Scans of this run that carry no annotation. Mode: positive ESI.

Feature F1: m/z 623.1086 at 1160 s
#peak_mz  rel_int
245.966  4
287.980  4
289.980  5
311.333  33
312.336  7
330.001  4
331.993  13
333.987  4
352.000  8
353.998  4
394.019  18
395.022  4
396.016  5
414.028  13
416.021  18
456.044  14
458.043  6
476.053  18
478.048  32
479.045  7
540.071  81
541.082  9
558.085  30
563.421  8
623.109  100

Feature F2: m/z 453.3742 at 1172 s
#peak_mz  rel_int
133.120  1
140.920  1
147.036  1
151.094  1
161.115  1
162.068  1
164.123  1
165.112  1
167.155  1
179.038  1
181.108  1
197.111  1
199.192  1
237.134  1
246.176  1
251.185  1
263.233  1
268.150  1
299.099  1
334.018  1
336.205  1
337.215  1
348.331  1
391.282  1
392.213  1
395.363  2
396.362  1
406.245  1
417.385  1
451.281  1
453.374  100

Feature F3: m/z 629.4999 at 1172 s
#peak_mz  rel_int
103.998  2
121.076  2
129.118  2
137.075  2
167.114  2
171.160  2
181.111  2
189.062  1
191.128  2
221.130  2
227.225  4
229.084  2
231.121  1
231.196  1
237.133  2
295.162  1
304.070  2
311.338  3
312.333  3
315.195  1
319.175  2
333.214  1
355.113  4
363.207  10
364.233  2
473.330  1
499.338  2
571.443  2
571.492  3
573.485  1
597.380  2
603.011  2
626.544  2
627.385  2
627.593  2
629.500  100

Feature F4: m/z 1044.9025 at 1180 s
#peak_mz  rel_int
227.227  100
228.231  9
255.262  86
256.265  19
475.363  6
1044.907  25

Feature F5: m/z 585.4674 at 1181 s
#peak_mz  rel_int
123.061  1
149.035  1
163.100  1
177.114  1
186.995  1
191.093  1
197.105  1
205.192  1
216.100  1
227.197  1
228.227  1
235.029  1
235.140  1
237.175  1
271.148  1
275.156  1
284.297  2
311.339  1
319.173  17
321.178  1
372.779  1
423.321  1
441.755  1
453.369  2
455.366  1
519.407  2
527.439  3
539.312  1
558.086  1
569.230  1
582.770  1
583.110  2
583.339  3
583.462  3
583.513  1
585.468  100

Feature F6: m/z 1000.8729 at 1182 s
#peak_mz  rel_int
227.227  89
228.232  21
255.262  100
256.266  17
1000.873  19

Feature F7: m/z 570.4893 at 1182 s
#peak_mz  rel_int
227.228  100
228.229  14

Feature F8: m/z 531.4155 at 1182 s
#peak_mz  rel_int
227.229  13
228.232  4
255.260  4
279.191  2
319.182  2
331.209  2
440.395  1
472.356  2
475.360  34
476.356  7
529.392  3
529.447  2
531.417  100

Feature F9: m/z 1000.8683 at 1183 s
#peak_mz  rel_int
227.228  93
228.230  15
255.262  100
256.268  15
1000.873  20

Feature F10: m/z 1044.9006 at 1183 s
#peak_mz  rel_int
227.229  100
228.230  16
255.262  100
256.265  14
475.358  7
1044.900  24

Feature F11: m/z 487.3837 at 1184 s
#peak_mz  rel_int
109.073  3
122.078  3
133.047  3
147.056  2
152.086  2
175.013  3
176.092  3
178.153  3
196.147  3
203.154  2
228.235  3
229.234  3
233.021  3
247.115  3
261.093  3
278.201  3
292.339  2
293.245  5
297.155  2
298.217  2
309.229  2
311.333  28
316.193  2
330.266  3
348.187  2
375.356  3
408.933  3
442.281  4
442.388  2
444.402  7
445.382  4
485.366  6
487.381  100

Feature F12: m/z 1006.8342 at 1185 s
#peak_mz  rel_int
206.219  1
227.228  25
228.233  15
229.230  2
230.239  2
233.202  1
255.261  17
256.267  13
257.272  5
271.260  2
272.254  1
300.294  1
352.219  1
353.221  1
454.377  1
475.358  7
476.361  1
519.407  2
597.322  1
607.561  1
889.605  1
1001.894  2
1002.878  8
1003.867  7
1004.895  2
1006.832  100

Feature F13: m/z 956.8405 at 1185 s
#peak_mz  rel_int
227.228  100
228.233  16
255.262  100
256.266  15
956.840  20

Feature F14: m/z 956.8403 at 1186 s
#peak_mz  rel_int
227.227  98
228.232  16
255.262  100
256.266  17
956.841  16

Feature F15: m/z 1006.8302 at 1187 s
#peak_mz  rel_int
101.088  1
117.105  1
139.030  1
140.083  1
163.018  1
227.230  13
228.234  6
229.228  2
244.122  1
255.262  18
256.210  1
256.264  16
257.267  6
279.263  1
283.298  2
335.896  1
338.300  1
345.190  1
428.245  1
475.355  3
504.297  1
508.313  1
512.364  1
575.461  1
626.153  1
669.543  1
727.518  1
773.239  1
932.043  1
971.592  1
1001.884  1
1002.878  5
1003.759  1
1003.878  2
1004.888  1
1006.832  100

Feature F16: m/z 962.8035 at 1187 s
#peak_mz  rel_int
133.100  1
137.076  1
163.145  1
171.157  1
195.115  1
227.229  14
228.231  8
229.245  1
230.236  1
233.206  1
255.264  14
256.266  10
257.269  2
258.277  1
290.220  1
299.092  1
299.301  1
332.992  1
337.144  1
372.307  1
475.361  5
476.364  2
483.390  1
493.089  1
571.528  1
639.132  1
796.451  1
824.557  1
851.622  1
947.814  1
958.847  4
959.847  3
960.578  1
960.743  1
960.853  2
962.800  100

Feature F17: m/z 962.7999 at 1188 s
#peak_mz  rel_int
147.023  1
177.133  1
227.227  13
228.233  6
229.230  2
255.262  15
256.266  11
257.271  3
265.191  1
279.155  1
388.125  1
475.366  2
958.833  3
959.857  3
960.834  1
962.800  100

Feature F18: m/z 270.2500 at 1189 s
#peak_mz  rel_int
95.060  5
98.076  6
101.092  6
107.076  5
123.092  5
133.089  4
140.122  23
148.103  9
162.130  4
164.166  4
167.089  4
167.138  14
168.123  29
170.107  4
171.141  6
179.133  5
207.177  24
208.175  10
224.153  5
225.104  5
225.185  100
226.147  9
226.183  15

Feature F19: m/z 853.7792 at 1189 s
#peak_mz  rel_int
96.110  2
158.110  2
175.119  2
195.120  4
196.080  2
263.079  3
280.206  3
283.295  9
284.293  8
300.198  2
311.331  12
312.336  10
313.346  5
314.309  2
326.350  2
348.053  2
379.191  2
406.427  2
408.359  2
418.158  3
434.242  3
475.348  3
511.281  2
541.442  3
570.487  2
595.532  2
664.566  2
667.825  2
717.359  2
795.453  2
849.673  2
851.384  2
851.645  7
851.743  2
851.798  4
853.778  100

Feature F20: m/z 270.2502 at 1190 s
#peak_mz  rel_int
98.075  13
99.103  6
124.073  5
124.126  6
127.086  5
137.121  8
140.123  40
149.126  7
153.108  5
164.138  5
165.125  6
167.138  22
168.120  50
169.106  14
170.136  7
175.042  6
179.137  6
193.110  6
207.171  17
209.134  5
210.144  5
212.139  5
213.139  7
224.150  11
225.187  100
225.251  5
226.170  28
227.177  6
228.182  5
230.160  4
247.056  5
253.060  5
270.247  32

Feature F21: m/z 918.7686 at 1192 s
#peak_mz  rel_int
137.142  1
171.166  1
227.231  8
228.232  5
229.238  2
233.106  1
241.036  1
254.223  1
255.264  14
256.266  7
257.266  2
283.300  1
295.263  1
311.322  1
331.102  1
361.319  1
447.183  1
475.349  1
553.433  1
591.990  1
599.398  1
914.818  3
915.833  2
916.322  3
918.771  100

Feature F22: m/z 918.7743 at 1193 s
#peak_mz  rel_int
227.230  6
228.227  5
229.237  1
255.261  5
256.268  4
257.267  2
311.339  1
914.802  2
915.828  1
916.323  2
918.770  100

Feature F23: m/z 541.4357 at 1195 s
#peak_mz  rel_int
97.075  1
107.102  2
136.062  1
158.985  1
165.069  1
212.125  3
213.081  1
227.229  1
229.171  2
247.089  1
249.212  1
253.173  1
270.020  1
275.142  14
276.143  6
282.305  2
283.308  4
284.293  2
286.251  1
295.182  1
300.102  1
303.067  1
312.323  1
312.352  2
374.276  1
377.156  1
394.174  2
403.317  2
411.328  1
443.313  1
449.060  1
475.351  3
484.435  4
485.349  1
538.925  2
541.437  100

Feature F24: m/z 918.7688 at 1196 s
#peak_mz  rel_int
227.228  6
228.230  6
229.230  2
255.263  7
256.267  6
257.273  1
914.816  2
918.769  100

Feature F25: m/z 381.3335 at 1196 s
#peak_mz  rel_int
112.087  8
113.093  7
123.055  5
123.133  5
126.104  10
149.152  4
150.091  5
150.121  5
152.093  5
164.128  6
178.108  8
179.133  5
180.122  29
182.141  7
206.141  10
207.139  4
213.178  5
215.205  5
224.155  9
225.184  24
234.143  42
235.141  6
237.166  5
251.156  6
263.168  7
264.163  5
279.206  9
280.207  5
291.205  46
293.211  6
312.173  5
322.252  19
329.357  5
336.269  73
337.287  6
381.331  100

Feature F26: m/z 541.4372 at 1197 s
#peak_mz  rel_int
123.058  2
140.084  2
141.118  2
165.043  2
165.076  1
166.119  2
175.095  2
179.120  2
200.968  1
201.075  2
227.165  2
227.227  1
228.228  2
231.110  1
235.157  3
263.130  1
275.141  18
276.143  3
277.170  2
283.306  2
297.024  2
311.323  2
317.201  2
357.169  2
406.328  2
419.216  1
427.285  2
461.316  2
477.416  2
483.425  2
483.516  2
484.424  2
497.337  2
503.396  2
539.353  2
541.437  100

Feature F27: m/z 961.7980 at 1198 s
#peak_mz  rel_int
117.103  1
139.088  1
166.186  1
169.844  1
171.120  1
199.191  8
200.195  2
207.084  1
227.227  15
228.231  7
229.230  1
255.264  16
256.266  7
257.265  2
273.178  1
283.136  2
283.297  9
284.301  3
286.308  2
303.248  1
311.325  1
313.070  1
332.294  2
415.303  1
416.377  1
469.230  1
684.100  1
696.509  1
755.075  1
839.672  1
957.829  3
958.769  1
958.841  3
959.752  2
959.852  2
961.799  100

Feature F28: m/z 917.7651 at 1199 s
#peak_mz  rel_int
227.228  14
228.230  7
229.232  2
255.262  13
256.264  7
257.270  2
283.299  1
913.814  2
914.820  2
915.822  1
917.765  100

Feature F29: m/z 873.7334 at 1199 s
#peak_mz  rel_int
227.227  10
228.231  6
229.240  1
255.263  9
256.266  6
257.272  1
431.326  1
869.771  1
870.781  1
871.746  1
873.735  100

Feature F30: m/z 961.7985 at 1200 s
#peak_mz  rel_int
133.104  2
161.138  1
191.144  1
199.154  1
199.192  8
200.136  1
200.199  4
203.154  1
227.227  6
228.232  2
255.139  1
255.262  4
256.268  5
257.270  1
261.160  2
279.234  1
283.298  8
284.083  2
284.301  8
305.169  1
319.066  1
388.348  1
431.325  3
432.886  1
479.326  1
484.906  1
580.444  1
588.191  1
610.473  2
627.133  1
737.055  1
957.832  2
958.840  2
959.862  2
960.233  2
961.798  100

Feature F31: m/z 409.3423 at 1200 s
#peak_mz  rel_int
105.088  7
122.963  8
125.117  5
137.031  7
147.019  6
151.059  6
155.041  9
166.100  7
170.129  5
171.034  24
173.033  10
179.138  7
193.141  7
198.148  7
203.130  6
205.009  6
227.067  6
235.150  7
241.248  7
242.247  6
255.083  5
267.029  5
275.199  7
293.169  7
295.184  5
311.331  6
343.179  6
345.261  6
351.017  7
351.098  5
360.090  5
362.210  9
364.262  8
365.255  5
409.340  100

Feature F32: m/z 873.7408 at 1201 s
#peak_mz  rel_int
227.229  9
228.231  5
229.237  1
255.264  9
256.268  6
257.270  1
869.786  1
870.793  1
871.784  1
873.736  100

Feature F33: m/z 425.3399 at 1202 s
#peak_mz  rel_int
131.024  7
133.002  4
139.957  5
161.035  5
164.099  4
171.033  4
184.186  6
192.148  5
195.076  5
199.015  5
201.077  4
205.048  5
221.142  7
229.016  4
237.135  9
238.021  5
239.150  5
256.261  4
293.220  5
294.199  4
295.187  11
298.191  5
315.155  9
327.239  4
339.223  4
357.311  5
364.268  7
365.293  4
371.211  4
378.291  5
382.283  9
391.164  6
416.266  5
419.913  5
423.340  9
425.340  100

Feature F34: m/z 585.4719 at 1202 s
#peak_mz  rel_int
131.026  2
131.100  2
139.130  2
159.071  3
165.017  3
189.077  3
194.065  3
200.977  3
203.105  2
216.950  4
217.136  2
235.164  3
244.018  3
247.081  2
251.059  4
257.010  2
277.113  2
282.088  2
314.000  2
319.177  12
320.169  2
344.021  2
421.314  3
431.339  3
436.340  2
451.335  3
456.054  2
470.039  3
511.354  3
527.449  3
528.003  2
569.773  3
582.333  2
582.958  2
583.349  7
585.468  100

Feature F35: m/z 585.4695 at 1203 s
#peak_mz  rel_int
109.118  3
119.098  3
129.120  2
147.025  4
165.109  4
199.019  3
200.959  3
205.011  3
208.909  3
218.948  3
223.161  3
231.118  3
251.148  3
259.047  3
273.070  3
277.219  3
285.087  3
293.167  3
303.228  6
304.226  3
312.099  3
319.137  3
319.175  17
321.188  4
334.927  3
341.231  3
397.027  3
412.057  3
431.328  7
432.326  3
479.055  4
512.344  3
582.438  3
583.346  10
583.437  8
585.473  100

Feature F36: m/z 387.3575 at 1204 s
#peak_mz  rel_int
95.069  7
110.116  6
123.130  5
125.109  5
225.076  10
233.059  4
245.179  6
269.112  5
305.223  4
311.336  9
317.249  5
329.243  5
342.293  6
361.255  6
369.180  8
370.140  7
385.222  5
385.339  100

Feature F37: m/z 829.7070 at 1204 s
#peak_mz  rel_int
157.140  1
216.948  1
226.216  1
226.979  1
227.228  6
228.231  3
229.239  1
233.048  1
248.909  1
255.230  1
255.262  5
256.267  5
257.263  1
263.153  1
272.268  1
279.032  1
311.345  1
317.237  1
338.137  1
352.936  1
368.837  1
420.943  1
422.287  1
431.330  10
432.328  4
433.379  1
475.338  1
783.658  1
825.754  2
826.659  1
826.768  1
826.816  1
827.442  1
827.603  1
827.652  1
829.707  100

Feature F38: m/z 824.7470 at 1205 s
#peak_mz  rel_int
227.228  100
228.231  13
255.263  99
256.266  16
431.328  8
824.754  9

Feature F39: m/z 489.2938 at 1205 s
#peak_mz  rel_int
158.981  6
215.013  4
431.329  100
432.326  17
487.419  15

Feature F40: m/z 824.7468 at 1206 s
#peak_mz  rel_int
227.228  100
228.231  14
255.262  87
256.266  15
431.329  7
824.747  13

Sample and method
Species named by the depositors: Colostethus panamansis
Mass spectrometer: maXis
Study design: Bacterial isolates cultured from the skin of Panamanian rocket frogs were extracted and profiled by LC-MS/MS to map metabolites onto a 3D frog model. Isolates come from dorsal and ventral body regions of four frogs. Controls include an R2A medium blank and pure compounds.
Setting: dorsal skin
Extract: ethyl acetate
Medium: R2A broth
Title: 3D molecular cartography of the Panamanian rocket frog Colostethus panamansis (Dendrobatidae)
